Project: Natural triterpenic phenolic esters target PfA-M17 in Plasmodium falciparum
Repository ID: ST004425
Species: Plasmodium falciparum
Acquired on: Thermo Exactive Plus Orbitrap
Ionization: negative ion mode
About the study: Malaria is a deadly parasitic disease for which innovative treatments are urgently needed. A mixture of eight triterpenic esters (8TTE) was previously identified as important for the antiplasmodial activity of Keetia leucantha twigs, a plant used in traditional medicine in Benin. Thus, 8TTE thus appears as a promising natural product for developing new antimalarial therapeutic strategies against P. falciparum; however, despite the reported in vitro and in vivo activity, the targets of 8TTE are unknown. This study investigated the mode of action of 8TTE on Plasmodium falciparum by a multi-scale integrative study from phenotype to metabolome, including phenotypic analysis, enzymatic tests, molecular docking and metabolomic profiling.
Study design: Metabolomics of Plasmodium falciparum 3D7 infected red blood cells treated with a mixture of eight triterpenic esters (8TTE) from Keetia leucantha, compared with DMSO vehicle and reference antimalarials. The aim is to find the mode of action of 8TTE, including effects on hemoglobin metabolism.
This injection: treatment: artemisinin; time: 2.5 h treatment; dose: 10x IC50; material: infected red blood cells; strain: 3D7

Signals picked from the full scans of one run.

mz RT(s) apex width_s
98.973 441 1.5e6 5
219.945 441 5.8e5 6
202.931 441 3.9e5 5
220.942 442 2.4e6 3
139.979 442 1.5e6 5
187.000 442 1.3e6 7
178.951 442 7.0e5 6
222.937 442 5.9e5 6
272.932 442 5.0e5 6
124.961 442 3.5e5 7
412.880 443 2.6e6 5
122.965 443 2.0e6 6
510.856 443 1.2e6 5
142.971 443 1.0e6 5
164.956 443 7.7e5 2
608.833 443 7.0e5 4
121.969 443 5.7e5 7
314.904 443 4.0e6 5
174.946 443 3.3e6 6
89.024 443 3.1e6 4
96.963 443 5.6e5 4
630.815 443 3.5e5 5
198.917 444 1.9e6 5
156.990 444 1.0e6 5
119.034 444 9.0e5 24
274.103 444 7.1e5 4
146.045 444 5.5e5 6
532.838 444 4.5e5 5
130.943 444 3.9e5 10
356.998 444 3.3e6 4
89.024 444 3.2e6 3
174.956 444 1.7e6 6
116.928 444 1.2e6 8
402.090 444 7.4e5 4
128.035 444 7.0e5 7
336.886 444 5.3e5 5
348.193 444 4.8e5 7
454.974 444 4.5e5 3
153.102 444 4.1e5 8
304.113 445 2.9e6 4
164.956 445 1.4e6 4
298.930 445 8.3e5 5
345.274 445 4.7e5 9
222.978 445 4.3e5 5
181.071 445 3.6e5 6
188.128 445 3.6e5 6
260.974 445 1.6e6 5
155.001 445 1.5e6 6
158.118 445 1.4e6 5
127.001 445 1.2e6 5
219.086 445 1.1e6 5
202.144 445 9.8e5 6
201.016 445 8.7e5 5
222.998 445 6.0e5 3
171.027 445 5.9e5 3
121.031 445 5.5e5 8
172.133 445 5.5e5 8
341.024 445 5.5e5 3
159.065 445 5.3e5 5
228.159 445 5.0e5 7
208.982 445 5.0e5 4
174.113 445 4.4e5 6
254.958 445 4.3e5 5
235.117 445 4.2e5 9
214.180 445 4.2e5 6
150.055 445 3.9e5 6
103.039 446 3.8e6 6
132.946 446 1.7e6 7
223.019 446 1.6e6 5
217.002 446 1.3e6 5
185.042 446 6.8e5 4
201.024 446 5.7e5 6
290.087 446 4.1e5 4
103.040 447 3.8e6 6
156.924 447 1.4e6 3
321.230 447 9.7e5 4
252.904 447 3.6e5 6
132.946 447 3.8e6 2
116.972 447 1.3e6 3
134.943 447 1.2e6 6
195.042 447 1.2e6 4
211.073 447 9.8e5 4
265.167 447 9.5e5 4
284.154 447 7.6e5 4
118.969 447 4.9e5 3
197.057 447 4.5e5 4
266.151 447 4.3e5 4
217.047 447 3.8e5 4
264.172 447 3.7e5 4
326.063 447 3.6e5 4
216.091 448 2.8e6 3
177.039 448 1.4e6 5
250.157 448 6.9e5 4
272.154 448 3.9e5 3
327.232 448 3.7e5 3
286.133 448 3.5e5 3
132.946 448 3.6e6 4
134.894 448 1.3e6 4
136.891 448 3.7e5 3
214.112 448 3.6e5 4
204.091 449 1.1e6 16
94.925 449 6.3e5 7
197.807 450 3.2e6 5
195.810 450 2.6e6 5
92.927 450 9.0e5 5
96.969 451 3.7e6 2
87.045 452 4.0e6 5
146.045 452 7.1e5 3
87.045 453 3.8e6 2
144.034 457 4.0e5 8
260.153 458 1.8e6 10
87.045 458 3.7e6 3
96.969 458 1.6e6 2
94.925 459 3.9e5 6
89.024 460 3.0e6 2
125.000 461 5.2e5 2
195.810 461 2.2e6 4
90.027 461 1.1e6 2
103.040 461 9.3e5 2
94.924 461 8.0e5 3
146.982 461 4.7e5 2
229.010 462 4.6e5 7
157.024 462 2.3e6 4
148.979 462 1.0e6 2
233.077 462 4.7e5 4
134.894 463 1.0e6 11
90.027 464 3.2e6 5
125.000 464 2.5e6 5
119.034 464 1.0e6 38
179.055 464 9.2e5 4
259.021 464 6.8e5 7
203.066 464 3.7e5 5
187.000 464 2.1e6 5
208.982 465 5.4e5 5
253.029 465 4.5e5 5
128.035 466 2.4e6 2
92.927 466 1.4e6 8
215.053 466 4.0e5 5
157.011 466 3.6e5 5
216.091 467 2.8e6 16
116.972 467 1.8e6 5
94.980 467 6.8e5 5
92.927 468 1.6e6 2
94.925 468 1.0e6 35
284.154 468 8.2e5 35
250.157 468 5.4e5 22
252.172 469 4.8e5 34
272.154 469 4.5e5 34
164.011 469 9.1e5 5
217.047 469 3.8e5 44
154.927 470 2.0e6 9
178.972 470 1.7e6 5
185.993 470 1.2e6 5
210.037 470 1.1e6 5
226.011 470 8.0e5 5
286.151 470 5.9e5 35
144.029 471 9.2e5 5
126.019 471 6.1e5 5
321.230 472 1.2e6 36
228.964 472 1.2e6 5
253.008 472 9.6e5 6
268.982 472 6.3e5 5
197.057 472 3.9e5 38
230.961 472 3.8e5 5
194.945 473 6.5e5 26
322.169 473 4.3e5 31
266.151 473 4.1e5 41
323.227 473 3.8e5 35
265.167 474 8.8e5 39
194.058 474 3.5e5 45
154.927 475 2.7e6 25
92.927 475 1.6e6 9
197.039 475 6.0e5 58
192.957 475 3.9e5 38
116.972 475 2.8e6 18
159.102 475 4.3e5 81
127.001 476 1.6e6 9
156.924 476 8.9e5 28
116.928 476 8.9e5 73
198.974 476 4.5e5 39
202.144 476 3.8e5 71
178.972 477 3.2e6 7
155.001 477 1.4e6 46
174.956 477 7.7e5 78
162.995 477 6.0e5 40
201.016 477 3.7e5 36
216.927 477 3.6e5 24
160.998 478 1.8e6 39
217.002 480 2.8e6 72
201.024 480 1.3e6 72
260.974 480 4.1e5 63
130.943 481 3.9e5 77
140.976 481 3.5e5 67
127.001 481 1.9e6 10
267.064 482 6.4e5 14
334.032 484 9.8e5 7
192.987 487 4.1e5 7
229.010 488 2.7e6 9
116.972 488 2.5e6 5
110.985 488 1.2e6 6
